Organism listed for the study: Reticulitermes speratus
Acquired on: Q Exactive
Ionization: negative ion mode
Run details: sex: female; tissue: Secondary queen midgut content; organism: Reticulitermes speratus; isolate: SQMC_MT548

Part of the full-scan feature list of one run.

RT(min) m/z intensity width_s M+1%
32.10 469.7801 1.5e5 11 -
32.10 420.8407 1.3e5 10 -
32.10 500.7838 9.7e4 23 -
32.10 350.8578 9.2e4 8 -
32.10 557.8330 8.2e4 11 -
32.10 847.5326 7.7e4 12 50
32.10 416.8459 7.3e4 8 -
32.10 356.8305 5.9e4 10 -
32.10 482.8109 4.8e4 8 -
32.14 835.5334 5.2e4 14 66
32.18 885.5492 7.7e4 10 54
32.27 352.8533 5.6e5 8 -
32.27 366.9049 1.8e5 8 -
32.27 660.7083 1.4e5 18 -
32.27 469.7801 1.3e5 8 -
32.27 557.8327 1.0e5 10 -
32.27 436.8144 9.4e4 8 -
32.27 348.8590 8.6e4 8 -
32.27 511.7911 8.0e4 27 -
32.27 519.2388 7.0e4 8 -
32.27 350.8578 6.9e4 8 -
32.27 416.8460 6.3e4 8 -
32.34 738.5074 3.0e5 10 46
32.34 659.5126 1.3e5 11 38
32.42 776.5438 2.1e5 24 47
32.42 348.8589 1.2e5 8 -
32.42 250.9812 8.3e4 8 23
32.42 247.9827 6.8e4 8 -
32.42 309.8560 5.0e4 8 -
32.42 236.9289 4.8e4 13 -
32.45 554.4780 7.1e4 12 33
32.48 673.5283 1.2e5 24 36
32.52 643.5176 6.7e5 27 39
32.52 711.5052 8.1e4 25 56
32.52 835.5334 7.1e4 13 52
32.62 688.4916 1.6e5 11 44
32.62 727.4783 4.3e4 32 -
32.73 744.5622 5.7e4 13 56
32.80 761.5803 6.5e4 26 -
32.83 518.2355 1.1e6 13 28
32.83 861.5486 8.0e5 13 50
32.83 508.2067 3.2e5 22 37
32.83 532.2875 1.4e5 15 45
32.83 366.9050 8.4e4 11 -
32.83 929.5365 6.4e4 11 47
32.83 516.2401 5.8e4 11 -
32.83 469.7796 5.6e4 15 -
32.83 945.5092 5.4e4 11 37
32.83 350.8578 4.9e4 9 -
32.83 500.1751 4.8e4 22 18
32.83 416.8457 4.8e4 13 -
32.87 461.2879 7.4e4 22 32
32.87 558.1891 5.1e4 20 42
32.87 596.4888 4.4e4 15 -
32.91 489.2825 8.3e5 22 27
32.91 568.2183 9.9e4 17 31
32.91 456.2362 4.5e4 17 -
32.91 417.3208 4.3e4 15 -
32.91 462.8793 4.3e4 674 -
32.95 539.2648 8.9e4 20 34
32.95 498.1785 5.5e4 22 33
32.98 688.4913 4.3e5 13 41
32.98 756.4789 4.9e4 13 50
33.05 802.5592 8.2e5 17 46
33.05 885.5484 6.3e5 9 52
33.05 870.5458 1.2e5 13 44
33.05 747.5171 6.1e4 13 -
33.05 760.5127 5.3e4 36 -
33.05 953.5349 4.6e4 11 -
33.09 348.8586 7.6e4 9 -
33.09 436.8142 7.1e4 30 -
33.09 416.8456 5.3e4 11 -
33.09 317.9650 4.2e4 9 -
33.16 746.5775 1.1e5 13 42
33.16 849.5488 4.1e4 17 51
33.19 861.5485 1.3e6 10 49
33.19 790.5592 1.2e5 22 58
33.19 929.5361 9.3e4 13 59
33.19 945.5101 8.1e4 13 52
33.23 852.5748 1.0e5 17 47
33.37 786.5280 3.2e5 44 47
33.37 598.5043 2.1e5 11 35
33.37 657.5330 1.7e5 24 47
33.37 770.5326 6.3e4 11 36
33.37 782.4943 4.7e4 9 -
33.37 588.4753 4.4e4 13 -
33.41 828.5745 2.8e6 13 52
33.41 896.5616 3.4e5 11 54
33.41 912.5355 2.4e5 11 58
33.41 818.5454 1.1e5 11 53
33.41 980.5226 1.0e5 11 -
33.41 964.5497 6.5e4 11 63
33.41 958.5311 6.0e4 13 -
33.41 845.5643 5.9e4 11 36
33.41 880.5438 4.4e4 11 -
33.41 881.5446 4.2e4 13 -
33.52 645.5326 4.7e4 24 -
33.59 703.5387 9.5e4 15 41
33.66 714.5070 3.5e5 18 47
33.66 782.4949 4.8e4 14 54
33.73 598.5044 2.3e5 12 42
33.73 702.5070 9.7e4 17 47
33.73 588.4754 6.9e4 12 43
33.76 773.5804 1.5e5 19 46
33.79 764.5226 1.9e5 12 51
33.83 816.5743 8.0e4 33 52
33.94 703.5387 1.2e5 13 33
33.94 500.7833 7.8e4 17 -
33.97 870.4796 1.3e5 11 52
33.97 814.4558 5.2e4 11 -
33.97 803.5169 5.0e4 11 70
34.01 740.5221 6.0e6 11 47
34.01 808.5096 6.2e5 11 47
34.01 824.4832 4.2e5 11 52
34.01 892.4706 1.5e5 11 48
34.01 838.4955 1.0e5 11 64
34.01 876.4960 8.6e4 13 62
34.01 938.4655 6.4e4 9 -
34.01 908.4453 6.4e4 11 30
34.01 766.5374 6.2e4 13 53
34.01 798.4802 5.6e4 11 36
34.01 885.4534 5.6e4 9 -
34.01 886.4530 5.3e4 15 34
34.01 840.4471 5.3e4 10 -
34.01 954.4417 4.9e4 13 -
34.01 931.4515 4.8e4 9 -
34.05 580.4933 2.1e5 10 40
34.05 887.5639 7.3e4 17 47
34.05 778.5597 5.9e4 15 -
34.15 687.5438 3.1e5 18 45
34.15 702.5071 5.5e4 15 46
34.15 788.5881 5.0e4 10 -
34.25 669.5332 1.5e5 27 48
34.39 847.5692 1.1e6 13 47
34.39 915.5566 9.2e4 13 64
34.39 469.7803 7.4e4 9 -
34.39 931.5302 6.9e4 13 64
34.46 582.5094 2.2e5 12 31
34.46 728.5228 1.5e5 17 42
34.46 778.5593 8.7e4 17 38
34.49 612.5199 1.2e5 14 42
34.53 788.5885 5.2e4 12 54
34.56 775.5959 2.0e5 26 44
34.63 391.0310 4.8e4 152 -
34.67 863.5646 2.5e5 13 51
34.71 581.3717 6.3e4 11 -
34.74 804.5746 2.5e6 14 46
34.74 872.5618 3.1e5 14 40
34.74 888.5357 2.1e5 17 49
34.74 794.5464 1.1e5 15 47
34.74 956.5220 9.3e4 14 39
34.74 940.5494 5.5e4 14 47
34.74 934.5322 4.4e4 17 49
34.77 582.5092 5.1e5 19 39
34.77 280.9083 5.7e4 401 -
34.77 573.4837 5.5e4 12 -
34.77 856.5427 4.9e4 19 52
34.81 728.5223 9.7e4 12 -
34.81 572.4801 9.0e4 14 -
34.81 599.4992 6.2e4 14 32
34.87 716.5225 3.7e5 13 40
34.87 701.5594 5.8e4 19 50
34.94 612.5194 8.6e4 13 -
34.94 690.5066 4.7e4 11 -
34.99 830.5898 5.4e6 17 51
34.99 848.5824 5.3e4 15 -
34.99 961.5517 4.5e4 19 -
34.99 976.5218 4.4e4 17 -
35.02 898.5770 5.4e5 19 58
35.02 820.5613 2.2e5 17 50
35.06 874.6165 5.8e4 17 34
35.06 1021.5176 4.2e4 17 -
35.06 902.5194 4.1e4 17 46
35.06 1035.5682 4.1e4 17 -
35.09 914.5509 4.5e5 19 51
35.09 341.0485 3.7e5 3198 -
35.09 366.9048 5.0e4 27 -
35.09 232.9308 4.4e4 8 -
35.09 1028.5335 4.4e4 17 -
35.12 788.5432 5.5e5 32 47
35.12 671.5486 4.1e5 28 47
35.12 982.5381 1.6e5 19 64
35.12 847.5793 1.2e5 19 -
35.12 966.5653 1.1e5 17 51
35.12 960.5470 1.0e5 19 -
35.12 882.5575 9.2e4 17 53
35.12 904.5226 6.5e4 17 -
35.12 998.5112 6.2e4 19 66
35.12 792.5747 6.0e4 19 60
35.12 724.5273 5.9e4 10 48
35.12 1050.5257 4.7e4 19 -
35.12 739.5356 4.3e4 25 -
35.19 784.5094 2.2e5 13 38
35.19 342.0516 5.1e4 278 -
35.19 846.4796 4.3e4 11 -
35.23 716.5224 1.8e6 13 45
35.23 800.4831 1.6e5 13 36
35.34 726.5438 4.9e4 8 47
35.34 886.5774 4.5e4 10 67
35.37 818.5900 3.9e5 17 54
